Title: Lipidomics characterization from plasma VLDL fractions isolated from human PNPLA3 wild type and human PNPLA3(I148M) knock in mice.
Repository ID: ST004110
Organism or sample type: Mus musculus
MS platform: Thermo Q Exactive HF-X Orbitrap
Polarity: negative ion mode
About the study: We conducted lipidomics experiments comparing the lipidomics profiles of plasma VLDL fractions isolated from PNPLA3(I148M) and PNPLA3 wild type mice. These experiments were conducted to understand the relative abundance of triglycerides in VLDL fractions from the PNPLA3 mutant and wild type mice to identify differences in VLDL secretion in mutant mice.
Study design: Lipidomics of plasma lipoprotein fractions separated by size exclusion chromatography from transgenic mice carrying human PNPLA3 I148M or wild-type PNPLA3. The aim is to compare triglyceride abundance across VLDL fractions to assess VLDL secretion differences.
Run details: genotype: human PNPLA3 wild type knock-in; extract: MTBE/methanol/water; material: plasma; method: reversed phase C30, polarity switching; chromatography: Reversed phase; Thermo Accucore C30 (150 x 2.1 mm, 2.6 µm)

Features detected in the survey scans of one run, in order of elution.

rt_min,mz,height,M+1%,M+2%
15.48,288.936,6.6e4,-,-
15.48,231.049,5.8e4,-,-
15.49,224.948,1.4e5,-,-
15.49,471.944,7.1e4,-,-
15.49,582.909,6.5e4,-,-
15.49,690.955,6.1e4,-,-
15.51,249.964,9.6e4,-,-
15.53,301.526,7.3e4,-,-
15.54,509.494,7.3e4,-,-
15.54,539.505,5.6e4,-,-
15.56,624.859,7.2e4,-,-
15.57,709.647,9.1e4,-,-
15.57,658.819,7.3e4,-,-
15.58,249.964,1.2e5,-,-
15.58,455.411,7.9e4,-,-
15.60,306.920,8.4e4,-,-
15.60,357.153,8.0e4,-,-
15.61,403.093,1.0e5,-,-
15.61,346.998,7.7e4,-,-
15.61,315.082,7.2e4,-,-
15.63,562.874,1.0e5,-,-
15.63,793.631,8.7e4,-,-
15.63,225.897,7.0e4,-,-
15.63,329.159,6.6e4,-,-
15.63,344.091,6.3e4,-,-
15.64,350.868,9.9e4,-,-
15.64,209.154,6.2e4,-,-
15.66,224.947,1.5e5,-,-
15.66,235.919,8.1e4,-,-
15.66,472.936,6.4e4,-,-
15.67,446.906,1.7e5,-,-
15.67,249.964,1.5e5,-,-
15.67,245.989,7.7e4,-,-
15.67,249.014,7.3e4,-,-
15.67,638.812,6.4e4,-,-
15.67,231.049,6.2e4,-,-
15.69,218.078,6.2e4,-,-
15.70,701.585,8.0e4,-,-
15.70,358.087,6.9e4,-,-
15.72,552.942,7.1e4,-,-
15.73,540.858,6.9e4,-,-
15.75,624.859,1.1e5,-,-
15.75,482.957,6.7e4,-,-
15.75,616.870,6.1e4,-,-
15.78,249.964,1.1e5,-,-
15.78,357.153,8.2e4,-,-
15.78,484.955,6.6e4,-,-
15.79,232.932,1.6e5,-,-
15.79,248.827,1.0e5,-,-
15.79,243.060,1.0e5,-,-
15.79,652.829,8.1e4,-,-
15.79,329.158,5.6e4,-,-
15.79,1029.874,5.5e4,-,-
15.80,250.160,8.9e4,-,-
15.82,239.903,8.0e4,-,-
15.82,301.115,7.3e4,-,-
15.82,539.506,6.1e4,-,-
15.83,685.590,1.3e5,-,-
15.83,247.795,7.9e4,-,-
15.83,315.082,6.6e4,-,-
15.85,300.082,8.3e4,-,-
15.85,212.965,5.7e4,-,-
15.88,731.623,7.1e4,-,-
15.89,770.961,8.6e4,-,-
15.89,642.808,6.7e4,-,-
15.89,455.152,6.5e4,-,-
15.89,399.960,6.4e4,-,-
15.91,762.603,7.5e4,-,-
15.91,472.936,7.1e4,-,-
15.91,396.892,5.8e4,-,-
15.92,208.073,8.9e4,-,-
15.92,484.955,6.8e4,-,-
15.94,353.955,1.5e5,-,-
15.94,209.154,7.2e4,-,-
15.94,590.898,7.2e4,-,-
15.94,203.060,7.1e4,-,-
15.94,534.932,6.7e4,-,-
15.94,456.898,6.6e4,-,-
15.94,583.530,5.9e4,-,-
15.95,249.964,2.1e5,-,-
15.95,610.843,1.0e5,-,-
15.95,358.087,8.9e4,-,-
15.97,709.647,9.5e4,-,-
15.97,287.070,8.8e4,-,-
15.97,294.180,7.5e4,-,-
15.97,246.978,6.3e4,-,-
15.97,497.459,5.9e4,-,-
15.97,586.838,5.6e4,-,-
15.98,248.937,1.2e5,-,-
15.98,484.447,6.5e4,-,-
16.00,560.877,2.2e5,-,-
16.00,249.010,1.2e5,-,-
16.00,329.159,1.1e5,-,-
16.00,552.942,9.5e4,-,-
16.00,349.875,9.5e4,-,-
16.00,413.090,7.4e4,-,-
16.01,756.945,9.3e4,-,-
16.03,411.385,6.4e4,-,-
16.04,288.936,7.5e4,-,-
16.04,346.997,7.2e4,-,-
16.04,342.053,6.3e4,-,-
16.06,244.107,6.2e4,-,-
16.06,208.050,4.9e4,-,-
16.07,348.859,2.1e5,-,-
16.07,688.958,1.1e5,-,-
16.07,235.919,9.5e4,-,-
16.07,583.530,6.6e4,-,-
16.09,249.052,2.0e5,-,-
16.09,317.097,9.5e4,-,-
16.09,393.943,7.4e4,-,-
16.09,427.157,5.6e4,-,-
16.10,249.964,1.7e5,-,-
16.10,731.623,8.4e4,-,-
16.10,582.909,7.8e4,-,-
16.10,1029.872,7.3e4,-,-
16.12,285.909,1.1e5,-,-
16.12,218.078,9.4e4,-,-
16.12,500.907,9.3e4,-,-
16.12,471.944,5.7e4,-,-
16.13,247.983,8.9e4,-,-
16.15,701.585,7.7e4,-,-
16.16,248.949,2.5e5,-,-
16.16,248.937,1.3e5,-,-
16.16,280.090,7.7e4,-,-
16.16,640.810,6.9e4,-,-
16.18,609.559,1.2e5,-,-
16.18,311.169,1.1e5,-,-
16.19,414.125,9.4e4,-,-
16.19,455.411,8.9e4,-,-
16.19,743.596,6.4e4,-,-
16.21,224.950,1.4e5,-,-
16.21,677.546,1.2e5,-,-
16.21,301.115,6.9e4,-,-
16.22,249.214,1.2e5,-,-
16.23,248.826,7.5e4,-,-
16.23,227.028,6.7e4,-,-
16.23,658.820,6.6e4,-,-
16.23,472.936,6.6e4,-,-
16.23,534.932,6.6e4,-,-
16.25,624.860,9.3e4,-,-
16.25,273.121,8.3e4,-,-
16.25,301.525,7.4e4,-,-
16.26,239.903,8.4e4,-,-
16.28,719.587,8.7e4,-,-
16.28,280.090,7.3e4,-,-
16.28,315.082,6.9e4,-,-
16.28,209.154,6.3e4,-,-
16.29,1029.873,7.4e4,-,-
16.29,920.952,6.9e4,-,-
16.29,582.909,6.9e4,-,-
16.29,468.451,5.2e4,-,-
16.31,313.047,8.7e4,-,-
16.31,455.411,7.4e4,-,-
16.31,497.459,7.3e4,-,-
16.32,610.843,7.5e4,-,-
16.32,230.097,7.3e4,-,-
16.35,349.875,1.0e5,-,-
16.35,640.810,8.0e4,-,-
16.37,249.116,7.5e4,-,-
16.38,339.905,8.2e4,-,-
16.38,262.990,7.7e4,-,-
16.38,219.098,7.5e4,-,-
16.40,484.955,7.8e4,-,-
16.40,350.868,7.7e4,-,-
16.40,636.877,6.0e4,-,-
16.41,249.964,1.9e5,-,-
16.41,357.153,7.1e4,-,-
16.41,294.179,6.3e4,-,-
16.43,371.902,8.4e4,-,-
16.43,225.897,7.7e4,-,-
16.43,719.587,6.9e4,-,-
16.44,248.937,1.3e5,-,-
16.46,249.010,1.3e5,-,-
16.46,528.470,6.7e4,-,-
16.46,250.160,6.5e4,-,-
16.46,642.807,5.9e4,-,-
16.47,536.864,9.7e4,-,-
16.47,219.098,5.4e4,-,-
16.50,247.795,6.7e4,-,-
16.50,227.028,6.4e4,-,-
16.51,399.960,1.0e5,-,-
16.51,386.131,6.7e4,-,-
16.53,248.730,1.8e5,-,-
16.53,280.090,9.5e4,-,-
16.53,216.118,8.8e4,-,-
16.53,586.837,8.1e4,-,-
16.53,209.154,7.7e4,-,-
16.53,537.526,7.0e4,-,-
16.54,453.432,1.8e5,41,-
16.54,224.950,1.1e5,-,-
16.54,325.185,9.3e4,-,-
16.54,743.596,7.6e4,-,-
16.54,247.984,7.2e4,-,-
16.54,317.966,6.6e4,-,-
16.57,568.893,1.0e5,-,-
16.57,248.928,9.1e4,-,-
16.57,427.972,7.1e4,-,-
16.57,301.527,5.9e4,-,-
16.59,455.412,8.4e4,-,-
16.59,701.586,7.9e4,-,-
